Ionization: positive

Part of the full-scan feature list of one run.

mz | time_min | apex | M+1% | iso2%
142.963 | 3.75 | 5.2e0 | - | -
111.522 | 3.75 | 4.1e0 | - | -
139.988 | 3.77 | 5.1e0 | - | -
580.441 | 3.79 | 1.6e1 | - | -
436.166 | 3.79 | 7.1e0 | - | -
607.091 | 3.79 | 6.2e0 | - | -
1743.440 | 3.80 | 2.6e1 | - | -
338.551 | 3.81 | 2.8e1 | - | -
564.148 | 3.81 | 2.8e1 | - | -
609.104 | 3.81 | 2.6e1 | - | -
114.966 | 3.81 | 9.1e0 | - | -
629.129 | 3.82 | 1.0e1 | - | -
673.053 | 3.82 | 3.0e0 | - | -
111.023 | 3.83 | 2.2e1 | - | -
680.085 | 3.86 | 2.7e1 | - | -
636.092 | 3.86 | 9.3e0 | - | -
319.035 | 3.86 | 7.1e0 | - | -
473.254 | 3.86 | 7.1e0 | - | -
349.143 | 3.86 | 1.2e1 | - | -
111.987 | 3.86 | 6.1e0 | - | -
593.118 | 3.87 | 1.2e1 | - | -
328.039 | 3.89 | 1.8e1 | - | -
548.131 | 3.89 | 1.4e1 | - | -
591.593 | 3.89 | 8.1e0 | - | -
673.091 | 3.89 | 5.1e0 | - | -
723.096 | 3.90 | 3.4e1 | - | -
114.974 | 3.91 | 1.1e1 | - | -
666.091 | 3.92 | 2.8e1 | - | -
1228.217 | 3.92 | 8.1e0 | - | -
115.964 | 3.94 | 1.1e1 | - | -
757.211 | 3.97 | 2.3e1 | - | -
422.163 | 3.97 | 2.8e1 | - | -
158.004 | 3.98 | 1.2e1 | - | -
186.963 | 3.99 | 3.4e1 | - | -
154.990 | 4.01 | 1.3e1 | - | -
140.992 | 4.01 | 5.1e0 | - | -
652.816 | 4.03 | 3.5e1 | - | -
112.018 | 4.03 | 1.6e1 | - | -
708.063 | 4.05 | 1.5e1 | - | -
330.554 | 4.06 | 3.0e1 | - | -
959.139 | 4.06 | 2.0e1 | - | -
666.092 | 4.06 | 9.1e0 | - | -
565.957 | 4.07 | 2.1e1 | - | -
186.960 | 4.09 | 2.5e1 | - | -
435.033 | 4.09 | 1.6e1 | - | -
613.160 | 4.09 | 9.1e0 | - | -
431.099 | 4.10 | 2.5e1 | - | -
431.261 | 4.10 | 8.7e0 | - | -
448.106 | 4.12 | 3.8e1 | - | -
169.056 | 4.12 | 4.1e0 | - | -
110.019 | 4.13 | 1.1e1 | - | -
757.221 | 4.14 | 1.7e1 | - | -
171.996 | 4.14 | 1.2e1 | - | -
335.142 | 4.14 | 9.1e0 | - | -
445.106 | 4.14 | 1.0e1 | - | -
117.935 | 4.14 | 9.1e0 | - | -
139.984 | 4.14 | 5.1e0 | - | -
186.964 | 4.15 | 2.9e1 | - | -
592.118 | 4.15 | 2.8e1 | - | -
330.556 | 4.15 | 2.3e1 | - | -
619.076 | 4.16 | 3.1e1 | - | -
1183.241 | 4.16 | 2.3e1 | - | -
1129.326 | 4.16 | 2.2e1 | - | -
659.095 | 4.16 | 1.4e1 | - | -
156.976 | 4.16 | 1.0e1 | - | -
114.972 | 4.16 | 7.1e0 | - | -
618.083 | 4.17 | 3.5e1 | - | -
568.553 | 4.17 | 6.1e0 | - | -
181.053 | 4.19 | 3.8e1 | - | -
102.019 | 4.20 | 7.1e0 | - | -
155.978 | 4.20 | 3.0e0 | - | -
186.960 | 4.21 | 2.8e1 | - | -
155.002 | 4.22 | 1.5e1 | - | -
145.938 | 4.22 | 1.3e1 | - | -
612.181 | 4.22 | 1.2e1 | - | -
111.985 | 4.24 | 1.2e1 | - | -
143.967 | 4.24 | 3.0e0 | - | -
114.976 | 4.24 | 1.1e1 | - | -
529.046 | 4.27 | 2.4e1 | - | -
633.150 | 4.27 | 1.0e1 | - | -
184.986 | 4.27 | 4.1e0 | - | -
653.068 | 4.28 | 8.4e0 | - | -
200.999 | 4.29 | 3.0e0 | - | -
593.151 | 4.32 | 1.1e1 | - | -
131.967 | 4.32 | 4.3e0 | - | -
112.015 | 4.33 | 2.0e1 | - | -
112.515 | 4.33 | 4.1e0 | - | -
787.261 | 4.33 | 4.1e0 | - | -
112.958 | 4.34 | 1.3e1 | - | -
143.959 | 4.34 | 8.1e0 | - | -
186.959 | 4.36 | 3.7e1 | - | -
154.995 | 4.36 | 1.3e1 | - | -
105.035 | 4.37 | 3.4e1 | - | -
611.179 | 4.37 | 2.1e1 | - | -
169.982 | 4.37 | 9.5e0 | - | -
180.077 | 4.37 | 9.1e0 | - | -
566.171 | 4.38 | 2.8e1 | - | -
472.038 | 4.38 | 2.3e1 | - | -
147.045 | 4.38 | 2.2e1 | - | -
395.106 | 4.38 | 2.1e1 | - | -
577.149 | 4.39 | 9.1e0 | - | -
433.113 | 4.39 | 9.1e0 | - | -
149.020 | 4.39 | 2.0e0 | - | -
102.128 | 4.39 | 2.0e0 | - | -
421.072 | 4.41 | 1.7e1 | - | -
718.137 | 4.41 | 5.1e0 | - | -
559.057 | 4.41 | 1.8e1 | - | -
177.057 | 4.41 | 1.5e1 | - | -
649.164 | 4.41 | 1.1e1 | - | -
184.990 | 4.41 | 9.2e0 | - | -
340.555 | 4.41 | 8.1e0 | - | -
557.151 | 4.43 | 6.1e0 | - | -
518.210 | 4.45 | 6.1e0 | - | -
159.969 | 4.46 | 9.5e0 | - | -
182.981 | 4.47 | 9.6e0 | - | -
593.164 | 4.48 | 1.5e1 | - | -
209.086 | 4.48 | 7.1e0 | - | -
804.777 | 4.48 | 6.1e0 | - | -
138.975 | 4.48 | 4.1e0 | - | -
760.203 | 4.48 | 3.0e0 | - | -
566.301 | 4.49 | 3.0e0 | - | -
484.258 | 4.50 | 1.0e1 | - | -
801.221 | 4.51 | 3.4e1 | - | -
374.228 | 4.51 | 1.5e1 | - | -
715.139 | 4.52 | 3.4e1 | - | -
102.016 | 4.52 | 5.6e0 | - | -
577.165 | 4.52 | 1.6e1 | - | -
331.087 | 4.52 | 1.1e1 | - | -
612.172 | 4.53 | 9.1e0 | - | -
139.983 | 4.53 | 9.1e0 | - | -
143.965 | 4.53 | 4.1e0 | - | -
711.165 | 4.54 | 6.7e0 | - | -
115.974 | 4.56 | 1.0e1 | - | -
258.877 | 4.56 | 5.1e0 | - | -
670.101 | 4.56 | 4.1e0 | - | -
127.965 | 4.56 | 3.0e0 | - | -
111.520 | 4.57 | 5.1e0 | - | -
511.194 | 4.57 | 2.0e0 | - | -
302.213 | 4.58 | 1.2e1 | - | -
145.933 | 4.58 | 1.1e1 | - | -
102.017 | 4.58 | 7.1e0 | - | -
100.012 | 4.59 | 3.0e0 | - | -
648.066 | 4.59 | 3.0e0 | - | -
186.960 | 4.61 | 3.5e1 | - | -
111.987 | 4.61 | 1.5e1 | - | -
169.973 | 4.61 | 9.2e0 | - | -
611.164 | 4.62 | 1.4e1 | - | -
110.021 | 4.62 | 1.3e1 | - | -
115.968 | 4.63 | 9.1e0 | - | -
577.163 | 4.63 | 2.3e1 | - | -
369.117 | 4.63 | 1.5e1 | - | -
143.038 | 4.63 | 5.1e0 | - | -
140.957 | 4.63 | 3.0e0 | - | -
543.202 | 4.64 | 2.3e1 | - | -
110.014 | 4.64 | 1.0e1 | - | -
137.062 | 4.65 | 2.1e1 | - | -
609.182 | 4.66 | 2.0e1 | - | -
169.981 | 4.66 | 1.4e1 | - | -
789.199 | 4.67 | 1.2e1 | - | -
608.390 | 4.69 | 1.2e1 | - | -
151.077 | 4.70 | 4.1e0 | - | -
464.134 | 4.72 | 2.8e1 | - | -
112.019 | 4.72 | 1.4e1 | - | -
533.212 | 4.72 | 1.1e1 | - | -
139.967 | 4.74 | 7.2e0 | - | -
655.199 | 4.74 | 3.8e1 | - | -
115.965 | 4.74 | 1.2e1 | - | -
480.126 | 4.74 | 8.1e0 | - | -
117.942 | 4.75 | 6.8e0 | - | -
102.095 | 4.76 | 8.1e0 | - | -
115.969 | 4.77 | 1.1e1 | - | -
159.964 | 4.77 | 1.1e1 | - | -
140.994 | 4.78 | 5.1e0 | - | -
577.157 | 4.79 | 2.5e1 | - | -
114.977 | 4.80 | 1.0e1 | - | -
625.157 | 4.80 | 6.1e0 | - | -
149.954 | 4.80 | 4.1e0 | - | -
110.019 | 4.81 | 1.7e1 | - | -
110.521 | 4.81 | 3.0e0 | - | -
578.171 | 4.83 | 1.0e1 | - | -
169.988 | 4.83 | 1.0e1 | - | -
933.267 | 4.83 | 9.1e0 | - | -
449.107 | 4.83 | 6.1e0 | - | -
828.169 | 4.84 | 1.3e1 | - | -
816.201 | 4.84 | 7.1e0 | - | -
758.697 | 4.85 | 6.4e0 | - | -
776.225 | 4.85 | 2.3e1 | - | -
333.103 | 4.85 | 2.1e1 | - | -
763.194 | 4.85 | 1.3e1 | - | -
115.964 | 4.85 | 1.0e1 | - | -
112.020 | 4.86 | 1.4e1 | - | -
1595.348 | 4.87 | 2.8e1 | - | -
145.935 | 4.87 | 1.7e1 | - | -
386.132 | 4.88 | 9.1e0 | - | -
681.110 | 4.89 | 5.0e0 | - | -
139.989 | 4.90 | 5.5e0 | - | -
141.965 | 4.92 | 3.7e1 | - | -
301.072 | 4.92 | 3.3e1 | - | -
463.124 | 4.92 | 2.0e1 | - | -
112.021 | 4.92 | 1.7e1 | - | -
851.267 | 4.92 | 1.7e1 | - | -
595.171 | 4.93 | 3.0e1 | - | -
624.280 | 4.93 | 1.1e1 | - | -
100.508 | 4.93 | 9.1e0 | - | -
207.066 | 4.94 | 2.2e1 | - | -
111.982 | 4.94 | 1.9e1 | - | -
154.999 | 4.94 | 1.2e1 | - | -
202.957 | 4.94 | 3.0e0 | - | -
102.033 | 4.95 | 5.1e0 | - | -
567.176 | 4.96 | 2.4e1 | - | -
117.936 | 4.96 | 5.1e0 | - | -
495.131 | 4.97 | 1.3e1 | - | -
145.929 | 4.97 | 8.1e0 | - | -
111.521 | 4.98 | 6.1e0 | - | -
147.041 | 4.98 | 4.1e0 | - | -
102.018 | 4.99 | 9.7e0 | - | -
355.129 | 5.00 | 2.0e1 | - | -
594.276 | 5.00 | 1.7e1 | - | -
130.006 | 5.00 | 5.1e0 | - | -
100.507 | 5.01 | 1.0e1 | - | -
186.962 | 5.01 | 3.4e1 | - | -
438.106 | 5.01 | 2.5e1 | - | -
510.233 | 5.03 | 1.4e1 | - | -
655.192 | 5.04 | 3.8e1 | - | -
701.185 | 5.04 | 1.2e1 | - | -
184.980 | 5.04 | 1.1e1 | - | -
143.958 | 5.04 | 1.0e1 | - | -
126.971 | 5.05 | 6.1e0 | - | -
171.998 | 5.06 | 1.3e1 | - | -
115.964 | 5.07 | 1.5e1 | - | -
177.057 | 5.10 | 2.1e1 | - | -
111.986 | 5.11 | 2.0e1 | - | -
117.935 | 5.11 | 7.1e0 | - | -
145.055 | 5.11 | 5.1e0 | - | -
186.957 | 5.12 | 3.7e1 | - | -
100.511 | 5.12 | 9.0e0 | - | -
533.181 | 5.12 | 7.1e0 | - | -
569.202 | 5.13 | 2.6e1 | - | -
112.017 | 5.13 | 1.9e1 | - | -
596.169 | 5.13 | 1.1e1 | - | -
112.959 | 5.15 | 1.5e1 | - | -
102.014 | 5.15 | 7.1e0 | - | -
130.005 | 5.15 | 6.1e0 | - | -
639.194 | 5.17 | 2.7e1 | - | -
159.969 | 5.17 | 1.0e1 | - | -
114.976 | 5.18 | 1.1e1 | - | -
149.022 | 5.18 | 3.0e0 | - | -
503.197 | 5.19 | 1.9e1 | - | -
655.196 | 5.19 | 1.4e1 | - | -
169.978 | 5.20 | 1.0e1 | - | -
145.933 | 5.20 | 9.3e0 | - | -
123.045 | 5.23 | 1.2e1 | - | -
778.269 | 5.23 | 1.1e1 | - | -
579.125 | 5.23 | 4.1e0 | - | -
208.949 | 5.23 | 3.0e0 | - | -
167.989 | 5.23 | 3.0e0 | - | -
110.019 | 5.24 | 1.7e1 | - | -
143.964 | 5.24 | 7.1e0 | - | -
142.964 | 5.24 | 5.1e0 | - | -
891.184 | 5.25 | 2.6e1 | - | -
100.509 | 5.26 | 1.4e1 | - | -
401.158 | 5.27 | 8.4e0 | - | -
633.086 | 5.28 | 2.8e1 | - | -
1530.328 | 5.28 | 2.3e1 | - | -
102.095 | 5.28 | 5.1e0 | - | -
509.129 | 5.29 | 1.3e1 | - | -
631.103 | 5.29 | 1.0e1 | - | -
111.990 | 5.30 | 1.5e1 | - | -
169.986 | 5.30 | 1.0e1 | - | -
708.088 | 5.30 | 7.1e0 | - | -
186.955 | 5.31 | 2.6e1 | - | -
130.013 | 5.31 | 9.1e0 | - | -
143.960 | 5.31 | 7.1e0 | - | -
845.219 | 5.33 | 2.9e1 | - | -
351.079 | 5.33 | 1.8e1 | - | -
133.103 | 5.34 | 2.4e1 | - | -
424.122 | 5.34 | 1.3e1 | - | -
114.974 | 5.34 | 9.1e0 | - | -
149.128 | 5.34 | 6.1e0 | - | -
117.942 | 5.34 | 9.1e0 | - | -
156.973 | 5.37 | 9.1e0 | - | -
113.016 | 5.38 | 7.1e0 | - | -
815.588 | 5.38 | 2.0e0 | - | -
169.973 | 5.39 | 9.5e0 | - | -
892.231 | 5.39 | 3.0e0 | - | -
130.010 | 5.40 | 1.2e1 | - | -
303.886 | 5.40 | 8.1e0 | - | -
469.042 | 5.40 | 5.1e0 | - | -
102.013 | 5.41 | 7.1e0 | - | -
102.095 | 5.41 | 6.1e0 | - | -
100.507 | 5.42 | 1.6e1 | - | -
855.250 | 5.43 | 2.0e0 | - | -
129.956 | 5.44 | 6.1e0 | - | -
111.517 | 5.45 | 6.4e0 | - | -
171.147 | 5.45 | 3.0e0 | - | -
125.964 | 5.46 | 3.0e0 | - | -
160.977 | 5.46 | 3.0e0 | - | -
719.219 | 5.47 | 2.4e1 | - | -
171.992 | 5.48 | 1.2e1 | - | -
744.218 | 5.49 | 2.8e1 | - | -
169.984 | 5.50 | 1.2e1 | - | -
303.879 | 5.50 | 9.1e0 | - | -
208.947 | 5.50 | 4.1e0 | - | -
833.244 | 5.50 | 2.3e1 | - | -
117.952 | 5.50 | 9.1e0 | - | -
110.023 | 5.51 | 1.4e1 | - | -
114.972 | 5.51 | 1.3e1 | - | -
117.968 | 5.52 | 8.1e0 | - | -
154.989 | 5.53 | 1.3e1 | - | -
341.144 | 5.53 | 3.0e0 | - | -
131.970 | 5.55 | 4.1e0 | - | -
100.511 | 5.56 | 1.0e1 | - | -
138.979 | 5.56 | 4.4e0 | - | -
115.964 | 5.57 | 1.4e1 | - | -
149.956 | 5.57 | 6.1e0 | - | -
102.019 | 5.58 | 9.6e0 | - | -
201.011 | 5.59 | 5.1e0 | - | -
113.023 | 5.59 | 4.1e0 | - | -
389.175 | 5.60 | 5.1e0 | - | -
143.965 | 5.61 | 1.1e1 | - | -
111.521 | 5.62 | 6.1e0 | - | -
158.005 | 5.63 | 2.4e1 | - | -
159.969 | 5.63 | 1.3e1 | - | -
154.993 | 5.64 | 2.1e1 | - | -
112.523 | 5.64 | 4.1e0 | - | -
147.966 | 5.64 | 3.0e0 | - | -
101.071 | 5.65 | 3.0e0 | - | -
139.983 | 5.66 | 1.7e1 | - | -
419.166 | 5.66 | 7.5e0 | - | -
127.968 | 5.66 | 4.1e0 | - | -
803.259 | 5.67 | 2.3e1 | - | -
149.025 | 5.67 | 4.1e0 | - | -
662.200 | 5.67 | 4.1e0 | - | -
100.511 | 5.68 | 1.2e1 | - | -
155.975 | 5.68 | 4.1e0 | - | -
565.143 | 5.68 | 3.0e0 | - | -
823.294 | 5.68 | 3.0e0 | - | -
139.989 | 5.69 | 1.4e1 | - | -
153.945 | 5.69 | 3.0e0 | - | -
171.994 | 5.70 | 1.4e1 | - | -
130.003 | 5.71 | 6.1e0 | - | -
757.222 | 5.72 | 7.5e0 | - | -
207.160 | 5.74 | 1.2e1 | - | -
285.166 | 5.75 | 8.1e0 | - | -
138.963 | 5.75 | 4.1e0 | - | -
147.049 | 5.76 | 2.0e0 | - | -
173.011 | 5.77 | 2.0e0 | - | -
114.971 | 5.78 | 1.1e1 | - | -
236.941 | 5.78 | 7.1e0 | - | -
131.968 | 5.79 | 5.1e0 | - | -
116.973 | 5.79 | 2.0e0 | - | -
142.964 | 5.81 | 5.2e0 | - | -
184.985 | 5.82 | 1.0e1 | - | -
153.129 | 5.83 | 4.1e0 | - | -
102.094 | 5.85 | 5.1e0 | - | -
169.980 | 5.86 | 1.9e1 | - | -
226.070 | 5.86 | 5.1e0 | - | -
329.988 | 5.88 | 3.1e1 | - | -
110.019 | 5.88 | 2.4e1 | - | -
171.996 | 5.88 | 1.1e1 | - | -
165.989 | 5.88 | 6.1e0 | - | -
186.959 | 5.89 | 3.8e1 | - | -
139.043 | 5.90 | 2.4e1 | - | -
831.242 | 5.90 | 1.2e1 | - | -
232.977 | 5.90 | 9.1e0 | - | -
158.001 | 5.92 | 1.6e1 | - | -
117.933 | 5.94 | 1.0e1 | - | -
1469.667 | 5.94 | 8.5e0 | - | -
527.148 | 5.94 | 8.1e0 | - | -
114.976 | 5.95 | 1.0e1 | - | -
137.965 | 5.95 | 3.3e0 | - | -
102.016 | 5.97 | 5.9e0 | - | -
115.968 | 5.98 | 1.8e1 | - | -
182.977 | 5.99 | 1.2e1 | - | -
100.507 | 5.99 | 1.1e1 | - | -
156.972 | 6.01 | 1.3e1 | - | -
469.119 | 6.02 | 1.9e1 | - | -
117.965 | 6.03 | 1.2e1 | - | -
112.520 | 6.03 | 6.8e0 | - | -
775.212 | 6.05 | 1.6e1 | - | -
112.018 | 6.06 | 2.8e1 | - | -
671.200 | 6.07 | 1.5e1 | - | -
187.964 | 6.07 | 6.8e0 | - | -
115.965 | 6.08 | 1.7e1 | - | -
116.979 | 6.08 | 4.1e0 | - | -
130.009 | 6.10 | 6.1e0 | - | -
169.979 | 6.11 | 1.5e1 | - | -
100.014 | 6.11 | 3.0e0 | - | -
139.993 | 6.11 | 1.1e1 | - | -
158.003 | 6.13 | 2.2e1 | - | -
332.089 | 6.14 | 4.1e0 | - | -
201.002 | 6.15 | 8.1e0 | - | -
100.510 | 6.16 | 1.7e1 | - | -
159.967 | 6.16 | 1.4e1 | - | -
111.520 | 6.16 | 1.2e1 | - | -
154.990 | 6.16 | 2.0e1 | - | -
275.891 | 6.17 | 6.1e0 | - | -
140.969 | 6.17 | 3.0e0 | - | -
171.997 | 6.18 | 1.4e1 | - | -
930.611 | 6.18 | 3.0e0 | - | -
